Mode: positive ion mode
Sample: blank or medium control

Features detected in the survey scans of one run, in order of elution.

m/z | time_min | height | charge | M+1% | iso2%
269.211 | 17.84 | 1.1e4 | - | - | -
155.056 | 17.84 | 1.1e4 | - | - | -
101.116 | 17.84 | 1.0e4 | - | - | -
132.081 | 17.88 | 1.3e4 | - | - | -
266.232 | 17.88 | 1.2e4 | - | - | -
164.971 | 17.88 | 9.3e3 | - | - | -
186.185 | 17.88 | 9.0e3 | - | - | -
135.117 | 17.88 | 8.8e3 | - | - | -
124.097 | 17.91 | 1.9e4 | - | - | -
157.028 | 17.91 | 1.1e4 | - | - | -
114.055 | 17.91 | 9.6e3 | - | - | -
212.084 | 17.98 | 2.1e4 | - | - | -
179.118 | 17.98 | 1.1e4 | - | - | -
197.154 | 17.98 | 9.1e3 | - | - | -
169.086 | 18.02 | 1.4e4 | - | - | -
211.133 | 18.02 | 1.1e4 | - | - | -
190.144 | 18.02 | 1.1e4 | - | - | -
223.169 | 18.02 | 9.4e3 | - | - | -
258.206 | 18.02 | 8.3e3 | - | - | -
155.107 | 18.05 | 4.2e4 | - | - | -
247.096 | 18.05 | 1.1e4 | - | - | -
140.071 | 18.09 | 1.4e4 | - | - | -
351.937 | 18.09 | 9.9e3 | - | - | -
177.054 | 18.09 | 9.7e3 | - | - | -
85.040 | 18.09 | 8.7e3 | - | - | -
194.005 | 18.09 | 7.8e3 | - | - | -
113.046 | 18.12 | 1.3e4 | - | - | -
286.237 | 18.12 | 1.1e4 | - | - | -
238.180 | 18.12 | 1.0e4 | - | - | -
183.138 | 18.12 | 7.6e3 | - | - | -
212.024 | 18.16 | 1.3e4 | - | - | -
151.112 | 18.16 | 1.2e4 | - | - | -
119.118 | 18.16 | 1.2e4 | - | - | -
213.185 | 18.16 | 9.6e3 | - | - | -
186.222 | 18.16 | 9.0e3 | - | - | -
229.143 | 18.16 | 8.0e3 | - | - | -
228.159 | 18.16 | 6.8e3 | - | - | -
119.061 | 18.19 | 1.0e4 | - | - | -
324.216 | 18.19 | 9.9e3 | - | - | -
120.066 | 18.19 | 8.7e3 | - | - | -
135.080 | 18.19 | 8.1e3 | - | - | -
209.165 | 18.19 | 7.3e3 | - | - | -
151.096 | 18.23 | 9.3e4 | - | - | -
244.094 | 18.23 | 1.2e4 | - | - | -
219.174 | 18.23 | 1.1e4 | - | - | -
100.112 | 18.27 | 1.3e5 | - | - | -
76.076 | 18.30 | 8.3e4 | - | - | -
194.118 | 18.30 | 4.8e4 | - | - | -
183.102 | 18.30 | 1.4e4 | - | - | -
210.170 | 18.30 | 1.2e4 | - | - | -
171.138 | 18.30 | 1.1e4 | - | - | -
227.127 | 18.30 | 1.1e4 | - | - | -
189.160 | 18.30 | 1.0e4 | - | - | -
150.051 | 18.30 | 9.8e3 | - | - | -
127.062 | 18.34 | 6.4e4 | - | - | -
196.017 | 18.34 | 9.5e3 | - | - | -
154.049 | 18.34 | 8.1e3 | - | - | -
110.105 | 18.34 | 7.7e3 | - | - | -
258.169 | 18.34 | 7.2e3 | - | - | -
215.102 | 18.37 | 8.3e3 | - | - | -
185.165 | 18.41 | 9.6e3 | - | - | -
227.164 | 18.41 | 9.5e3 | - | - | -
182.077 | 18.41 | 9.0e3 | - | - | -
166.046 | 18.44 | 3.0e4 | - | - | -
138.055 | 18.44 | 1.4e4 | - | - | -
115.076 | 18.44 | 1.2e4 | - | - | -
290.034 | 18.44 | 1.0e4 | - | - | -
110.097 | 18.44 | 8.0e3 | - | - | -
124.059 | 18.44 | 7.9e3 | - | - | -
119.040 | 18.48 | 6.6e4 | - | - | -
241.179 | 18.48 | 9.1e3 | - | - | -
105.070 | 18.48 | 8.7e3 | - | - | -
118.091 | 18.51 | 2.1e4 | - | - | -
228.123 | 18.51 | 1.4e4 | - | - | -
89.108 | 18.51 | 1.2e4 | - | - | -
144.066 | 18.51 | 1.0e4 | - | - | -
197.008 | 18.51 | 9.4e3 | - | - | -
171.120 | 18.51 | 9.0e3 | - | - | -
147.055 | 18.51 | 9.0e3 | - | - | -
199.096 | 18.51 | 8.8e3 | - | - | -
125.060 | 18.51 | 8.0e3 | - | - | -
132.081 | 18.55 | 1.3e4 | - | - | -
173.017 | 18.55 | 1.0e4 | - | - | -
212.105 | 18.58 | 2.5e4 | - | - | -
159.102 | 18.58 | 1.1e4 | - | - | -
261.159 | 18.58 | 1.0e4 | - | - | -
183.138 | 18.58 | 1.0e4 | - | - | -
258.206 | 18.58 | 9.2e3 | - | - | -
164.930 | 18.58 | 8.4e3 | - | - | -
151.096 | 18.62 | 1.0e5 | - | - | -
119.086 | 18.62 | 1.3e4 | - | - | -
111.081 | 18.62 | 1.2e4 | - | - | -
197.154 | 18.62 | 9.6e3 | - | - | -
418.892 | 18.62 | 9.1e3 | - | - | -
167.101 | 18.62 | 9.1e3 | - | - | -
159.121 | 18.62 | 8.9e3 | - | - | -
174.149 | 18.62 | 8.3e3 | - | - | -
155.056 | 18.62 | 8.2e3 | - | - | -
212.127 | 18.62 | 8.1e3 | - | - | -
96.081 | 18.62 | 8.0e3 | - | - | -
226.180 | 18.65 | 1.4e4 | - | - | -
149.128 | 18.65 | 1.2e4 | - | - | -
186.222 | 18.65 | 1.1e4 | - | - | -
87.092 | 18.65 | 1.1e4 | - | - | -
218.949 | 18.65 | 1.1e4 | - | - | -
111.117 | 18.65 | 1.1e4 | - | - | -
159.157 | 18.65 | 1.0e4 | - | - | -
150.051 | 18.65 | 8.4e3 | - | - | -
98.097 | 18.65 | 8.4e3 | - | - | -
212.084 | 18.69 | 2.3e4 | - | - | -
365.206 | 18.69 | 1.2e4 | - | - | -
163.075 | 18.69 | 1.0e4 | - | - | -
98.043 | 18.69 | 9.7e3 | - | - | -
272.185 | 18.69 | 9.1e3 | - | - | -
98.060 | 18.69 | 8.3e3 | - | - | -
151.123 | 18.72 | 1.0e4 | - | - | -
243.218 | 18.72 | 9.2e3 | - | - | -
162.091 | 18.72 | 8.0e3 | - | - | -
401.247 | 18.72 | 8.0e3 | - | - | -
177.055 | 18.76 | 9.1e3 | - | - | -
429.278 | 18.76 | 8.5e3 | - | - | -
91.055 | 18.79 | 2.3e4 | - | - | -
118.091 | 18.79 | 2.0e4 | - | - | -
127.075 | 18.79 | 1.2e4 | - | - | -
176.139 | 18.79 | 1.2e4 | - | - | -
142.106 | 18.79 | 1.2e4 | - | - | -
134.096 | 18.79 | 1.2e4 | - | - | -
111.044 | 18.79 | 9.7e3 | - | - | -
178.086 | 18.79 | 9.1e3 | - | - | -
181.993 | 18.79 | 8.1e3 | - | - | -
212.105 | 18.83 | 2.4e4 | - | - | -
112.062 | 18.83 | 1.3e4 | - | - | -
171.138 | 18.83 | 7.6e3 | - | - | -
118.082 | 18.86 | 2.1e4 | - | - | -
116.082 | 18.86 | 9.7e3 | - | - | -
174.084 | 18.86 | 8.7e3 | - | - | -
612.182 | 18.86 | 7.7e3 | - | - | -
238.180 | 18.86 | 6.8e3 | - | - | -
157.170 | 18.86 | 6.6e3 | - | - | -
227.139 | 18.90 | 1.4e4 | - | - | -
120.066 | 18.90 | 8.5e3 | - | - | -
344.227 | 18.93 | 1.1e4 | - | - | -
183.993 | 18.93 | 1.0e4 | - | - | -
198.112 | 18.93 | 9.5e3 | - | - | -
210.100 | 18.93 | 9.5e3 | - | - | -
101.116 | 18.97 | 1.4e4 | - | - | -
127.075 | 18.97 | 9.1e3 | - | - | -
179.064 | 19.00 | 1.2e4 | - | - | -
159.121 | 19.00 | 1.1e4 | - | - | -
181.097 | 19.00 | 8.6e3 | - | - | -
197.117 | 19.00 | 8.4e3 | - | - | -
163.033 | 19.04 | 1.5e4 | - | - | -
280.263 | 19.04 | 9.4e3 | - | - | -
119.040 | 19.08 | 7.3e4 | - | - | -
173.017 | 19.08 | 1.0e4 | - | - | -
122.081 | 19.11 | 1.0e5 | - | - | -
203.081 | 19.11 | 8.8e3 | - | - | -
271.143 | 19.15 | 5.5e4 | - | - | -
183.138 | 19.15 | 1.0e4 | - | - | -
113.060 | 19.15 | 8.2e3 | - | - | -
215.164 | 19.15 | 7.9e3 | - | - | -
210.149 | 19.15 | 7.0e3 | - | - | -
118.082 | 19.18 | 2.1e4 | - | - | -
119.086 | 19.18 | 9.2e3 | - | - | -
229.143 | 19.18 | 9.1e3 | - | - | -
110.105 | 19.18 | 8.6e3 | - | - | -
103.131 | 19.22 | 1.2e4 | - | - | -
227.164 | 19.22 | 9.3e3 | - | - | -
685.203 | 19.22 | 8.2e3 | - | - | -
135.080 | 19.22 | 6.8e3 | - | - | -
154.097 | 19.22 | 6.8e3 | - | - | -
181.048 | 19.25 | 9.5e3 | - | - | -
241.179 | 19.25 | 8.7e3 | - | - | -
186.185 | 19.25 | 7.4e3 | - | - | -
115.076 | 19.29 | 9.4e3 | - | - | -
121.029 | 19.29 | 8.1e3 | - | - | -
190.107 | 19.29 | 6.5e3 | - | - | -
261.159 | 19.32 | 9.1e3 | - | - | -
159.102 | 19.32 | 8.6e3 | - | - | -
243.218 | 19.32 | 8.2e3 | - | - | -
143.048 | 19.32 | 8.0e3 | - | - | -
98.097 | 19.32 | 8.0e3 | - | - | -
212.127 | 19.32 | 7.5e3 | - | - | -
250.988 | 19.36 | 1.2e4 | - | - | -
81.070 | 19.36 | 8.9e3 | - | - | -
116.082 | 19.36 | 8.6e3 | - | - | -
164.930 | 19.36 | 6.7e3 | - | - | -
230.916 | 19.36 | 6.6e3 | - | - | -
103.051 | 19.39 | 1.3e4 | - | - | -
126.078 | 19.39 | 1.1e4 | - | - | -
125.060 | 19.39 | 1.0e4 | - | - | -
79.030 | 19.43 | 9.5e3 | - | - | -
119.040 | 19.46 | 7.5e4 | - | - | -
296.045 | 19.46 | 1.3e4 | - | - | -
344.227 | 19.46 | 9.4e3 | - | - | -
122.547 | 19.46 | 9.3e3 | - | - | -
106.972 | 19.46 | 8.9e3 | - | - | -
183.993 | 19.46 | 8.6e3 | - | - | -
375.937 | 19.46 | 7.7e3 | - | - | -
206.154 | 19.46 | 7.2e3 | - | - | -
